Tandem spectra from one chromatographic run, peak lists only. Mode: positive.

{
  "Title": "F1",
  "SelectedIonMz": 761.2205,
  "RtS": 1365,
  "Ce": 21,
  "mass_to_charge": [90.977, 173.175, 178.824, 184.073, 255.060, 299.063, 419.074, 572.027, 761.221],
  "y": [10, 10, 9, 50, 9, 12, 10, 12, 100]
}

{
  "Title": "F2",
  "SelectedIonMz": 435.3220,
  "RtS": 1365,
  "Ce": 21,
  "mass_to_charge": [50.260, 52.553, 55.821, 57.187, 60.632, 61.833, 64.789, 78.237, 80.796, 88.408, 203.085],
  "y": [14, 12, 13, 13, 13, 14, 13, 15, 15, 12, 100]
}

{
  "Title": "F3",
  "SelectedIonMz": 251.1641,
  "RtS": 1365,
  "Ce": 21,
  "mass_to_charge": [68.951, 71.083, 84.996, 98.984, 100.973, 197.248, 200.062, 203.086, 251.164],
  "y": [10, 10, 11, 16, 12, 10, 12, 72, 100]
}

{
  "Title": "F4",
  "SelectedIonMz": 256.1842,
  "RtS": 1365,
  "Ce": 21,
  "mass_to_charge": [88.076, 157.079, 194.009, 202.090, 239.083, 256.184],
  "y": [1, 1, 13, 1, 1, 100]
}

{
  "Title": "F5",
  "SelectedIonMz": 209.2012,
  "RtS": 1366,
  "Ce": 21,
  "mass_to_charge": [69.988, 114.003, 149.023, 203.085, 209.201],
  "y": [1, 1, 1, 5, 100]
}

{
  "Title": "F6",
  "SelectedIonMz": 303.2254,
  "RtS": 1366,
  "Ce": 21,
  "mass_to_charge": [53.142, 102.128, 134.665, 138.808, 260.960],
  "y": [19, 100, 21, 18, 24]
}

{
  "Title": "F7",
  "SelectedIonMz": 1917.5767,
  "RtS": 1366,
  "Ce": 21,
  "mass_to_charge": [175.661, 176.319, 180.080, 188.332, 223.237, 280.019, 333.319, 417.943, 568.987, 594.404, 1031.233],
  "y": [88, 88, 96, 84, 87, 78, 83, 88, 96, 91, 100]
}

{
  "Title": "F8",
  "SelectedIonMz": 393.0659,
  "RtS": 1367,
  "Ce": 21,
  "mass_to_charge": [69.977, 71.086, 82.875, 149.023, 150.027, 203.085, 245.138, 363.810, 390.735, 393.065],
  "y": [20, 19, 21, 48, 29, 100, 18, 18, 18, 65]
}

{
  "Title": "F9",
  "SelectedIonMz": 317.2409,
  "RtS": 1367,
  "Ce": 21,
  "mass_to_charge": [55.013, 57.058, 88.013, 102.128, 180.895, 194.121, 250.845],
  "y": [27, 27, 25, 100, 26, 29, 28]
}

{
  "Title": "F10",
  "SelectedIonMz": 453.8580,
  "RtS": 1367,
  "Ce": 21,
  "mass_to_charge": [453.784, 453.857],
  "y": [60, 100]
}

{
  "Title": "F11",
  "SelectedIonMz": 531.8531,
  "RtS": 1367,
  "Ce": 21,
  "mass_to_charge": [104.015, 168.942, 183.194, 210.141, 227.787, 361.944, 394.910],
  "y": [77, 100, 81, 83, 83, 79, 74]
}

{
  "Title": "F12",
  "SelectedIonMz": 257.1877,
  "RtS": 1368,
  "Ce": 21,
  "mass_to_charge": [65.050, 195.013, 203.085, 257.188],
  "y": [5, 12, 33, 100]
}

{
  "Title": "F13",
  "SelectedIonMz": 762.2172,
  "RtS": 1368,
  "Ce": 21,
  "mass_to_charge": [184.073, 185.077, 289.252, 299.065, 762.216],
  "y": [100, 30, 22, 26, 99]
}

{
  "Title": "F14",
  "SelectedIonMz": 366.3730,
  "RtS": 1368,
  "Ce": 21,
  "mass_to_charge": [52.957, 93.108, 188.035, 203.085, 204.993, 248.918, 360.847, 366.374],
  "y": [16, 18, 20, 100, 16, 18, 17, 100]
}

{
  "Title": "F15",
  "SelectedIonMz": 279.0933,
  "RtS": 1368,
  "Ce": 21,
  "mass_to_charge": [71.086, 71.963, 77.876, 149.023, 167.034, 192.974, 203.086, 218.955, 256.248, 279.092],
  "y": [10, 6, 7, 100, 29, 6, 35, 7, 6, 43]
}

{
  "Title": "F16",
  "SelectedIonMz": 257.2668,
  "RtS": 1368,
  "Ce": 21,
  "mass_to_charge": [77.103, 110.132, 195.013, 257.267],
  "y": [5, 7, 10, 100]
}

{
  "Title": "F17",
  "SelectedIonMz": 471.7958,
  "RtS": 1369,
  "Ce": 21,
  "mass_to_charge": [57.017, 203.086, 254.041, 357.099],
  "y": [17, 100, 18, 18]
}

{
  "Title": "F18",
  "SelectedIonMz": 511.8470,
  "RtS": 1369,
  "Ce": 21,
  "mass_to_charge": [234.736, 281.286, 440.056, 492.854],
  "y": [100, 94, 91, 90]
}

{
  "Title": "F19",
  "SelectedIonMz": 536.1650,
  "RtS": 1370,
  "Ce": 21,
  "mass_to_charge": [63.007, 106.131, 202.077, 455.860, 536.167],
  "y": [20, 18, 100, 20, 58]
}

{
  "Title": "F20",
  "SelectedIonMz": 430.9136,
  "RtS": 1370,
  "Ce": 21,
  "mass_to_charge": [59.896, 60.917, 67.053, 74.016, 136.070, 158.964, 163.906, 202.078, 294.878, 347.050, 382.851],
  "y": [15, 17, 17, 16, 15, 46, 15, 100, 18, 16, 18]
}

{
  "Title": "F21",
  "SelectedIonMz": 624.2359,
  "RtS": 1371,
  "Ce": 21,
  "mass_to_charge": [93.048, 147.855, 202.078, 209.864, 221.084, 286.092, 295.104, 400.851, 444.826, 457.265, 624.236],
  "y": [14, 14, 100, 13, 25, 20, 19, 16, 17, 15, 45]
}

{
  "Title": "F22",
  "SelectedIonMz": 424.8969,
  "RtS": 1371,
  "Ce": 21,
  "mass_to_charge": [56.907, 118.884, 158.964, 202.078, 424.896],
  "y": [14, 14, 24, 100, 17]
}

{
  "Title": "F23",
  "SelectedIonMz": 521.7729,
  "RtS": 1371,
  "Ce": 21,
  "mass_to_charge": [64.044, 92.099, 99.940, 109.075, 202.078, 206.866, 330.845, 359.762, 491.176],
  "y": [14, 13, 13, 14, 100, 15, 22, 13, 16]
}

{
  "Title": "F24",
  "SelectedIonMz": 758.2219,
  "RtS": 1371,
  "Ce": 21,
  "mass_to_charge": [149.045, 167.055, 184.073, 202.078, 203.082, 221.085, 225.043, 239.095, 281.052, 295.103, 299.061, 327.748, 341.017, 344.977, 355.070, 359.027, 415.036, 416.472, 429.088, 503.107, 758.221],
  "y": [6, 6, 4, 16, 3, 6, 4, 6, 10, 3, 33, 3, 6, 5, 16, 22, 10, 3, 10, 12, 100]
}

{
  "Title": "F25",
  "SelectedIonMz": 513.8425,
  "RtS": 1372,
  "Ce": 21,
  "mass_to_charge": [95.953, 98.982, 121.140, 166.816, 167.864, 202.078, 260.259, 281.292, 288.101, 408.785, 420.696, 426.797, 445.239, 466.889],
  "y": [17, 22, 19, 22, 17, 100, 20, 18, 20, 25, 19, 22, 18, 18]
}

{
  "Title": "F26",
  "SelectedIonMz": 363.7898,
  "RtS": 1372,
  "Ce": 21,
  "mass_to_charge": [56.989, 144.008, 158.964, 163.848, 202.078, 223.034],
  "y": [17, 17, 21, 18, 100, 18]
}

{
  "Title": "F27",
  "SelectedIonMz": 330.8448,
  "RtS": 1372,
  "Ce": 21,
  "mass_to_charge": [58.284, 77.345, 87.401, 112.793, 166.628, 202.078, 266.989, 330.845],
  "y": [14, 12, 15, 12, 12, 100, 12, 16]
}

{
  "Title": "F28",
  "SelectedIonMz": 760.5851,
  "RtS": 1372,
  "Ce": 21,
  "mass_to_charge": [87.897, 163.110, 184.073, 203.086, 221.084, 236.921, 238.757, 281.051, 283.199, 299.062, 300.064, 301.061, 341.018, 343.016, 355.071, 356.069, 361.026, 415.038, 417.036, 429.087, 624.769, 660.505, 760.584],
  "y": [9, 11, 100, 88, 12, 10, 10, 18, 11, 25, 20, 24, 13, 10, 14, 15, 25, 13, 17, 13, 12, 11, 48]
}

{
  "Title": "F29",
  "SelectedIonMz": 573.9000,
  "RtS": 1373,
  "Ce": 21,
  "mass_to_charge": [84.115, 166.136, 166.898, 263.147, 266.858, 268.026],
  "y": [75, 71, 74, 74, 63, 100]
}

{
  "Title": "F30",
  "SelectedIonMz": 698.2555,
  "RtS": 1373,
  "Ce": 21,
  "mass_to_charge": [149.045, 161.063, 221.084, 231.205, 239.095, 294.746, 295.104, 369.122, 497.772, 595.933, 698.255],
  "y": [18, 19, 32, 14, 15, 16, 31, 18, 14, 15, 100]
}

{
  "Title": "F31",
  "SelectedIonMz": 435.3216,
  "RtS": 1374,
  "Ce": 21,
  "mass_to_charge": [81.021, 154.993, 194.030, 214.002, 326.884],
  "y": [79, 91, 77, 72, 100]
}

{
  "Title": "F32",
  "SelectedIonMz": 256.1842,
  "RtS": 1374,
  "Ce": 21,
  "mass_to_charge": [167.995, 194.009, 213.064, 256.184],
  "y": [1, 11, 1, 100]
}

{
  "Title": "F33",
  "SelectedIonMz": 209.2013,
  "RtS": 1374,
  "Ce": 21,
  "mass_to_charge": [86.088, 113.100, 149.024, 209.201],
  "y": [1, 1, 2, 100]
}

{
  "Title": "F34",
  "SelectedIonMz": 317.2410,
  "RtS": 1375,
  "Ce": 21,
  "mass_to_charge": [55.046, 102.128, 107.984, 198.819, 203.085],
  "y": [15, 63, 12, 14, 100]
}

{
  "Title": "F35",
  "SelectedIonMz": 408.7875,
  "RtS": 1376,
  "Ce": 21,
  "mass_to_charge": [69.093, 111.875, 120.918, 152.009, 169.018, 318.791, 408.787],
  "y": [44, 47, 46, 41, 39, 100, 80]
}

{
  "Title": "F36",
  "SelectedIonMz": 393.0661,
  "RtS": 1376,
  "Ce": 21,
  "mass_to_charge": [71.086, 87.950, 149.023, 150.026, 179.809, 197.957, 248.915, 280.162, 286.277, 302.958, 324.698, 353.199, 393.066],
  "y": [54, 46, 98, 67, 36, 44, 52, 40, 34, 34, 45, 39, 100]
}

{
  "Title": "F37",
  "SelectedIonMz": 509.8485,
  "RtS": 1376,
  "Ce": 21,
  "mass_to_charge": [113.140, 150.055, 190.868, 207.017, 453.027],
  "y": [84, 74, 91, 100, 81]
}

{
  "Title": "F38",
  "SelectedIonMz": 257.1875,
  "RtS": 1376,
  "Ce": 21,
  "mass_to_charge": [73.995, 92.897, 183.968, 195.013, 221.202, 247.909, 257.187],
  "y": [6, 6, 6, 9, 6, 6, 100]
}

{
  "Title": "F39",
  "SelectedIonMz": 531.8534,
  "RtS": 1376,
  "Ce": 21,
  "mass_to_charge": [111.942, 118.053, 128.009, 139.056, 153.133, 210.758, 219.985, 262.150, 264.064, 341.012],
  "y": [88, 88, 80, 94, 81, 90, 99, 97, 91, 100]
}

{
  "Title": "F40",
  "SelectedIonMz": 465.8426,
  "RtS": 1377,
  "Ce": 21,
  "mass_to_charge": [74.097, 203.086, 241.923, 246.744, 291.724, 316.795, 319.903, 328.309, 457.824, 465.839],
  "y": [27, 100, 15, 17, 16, 19, 15, 16, 14, 18]
}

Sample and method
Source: Homo sapiens; human cytomegalovirus
Acquired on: Thermo Orbitrap Exploris 240
Sample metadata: material: cultured primary fibroblast cells; treatment: HCMV infection with vehicle (water); strain: primary human foreskin fibroblasts (HFF); method: positive mode, reversed phase C18; time: 72 hours post infection; dna synthesis inhibtor: H20 Time
Data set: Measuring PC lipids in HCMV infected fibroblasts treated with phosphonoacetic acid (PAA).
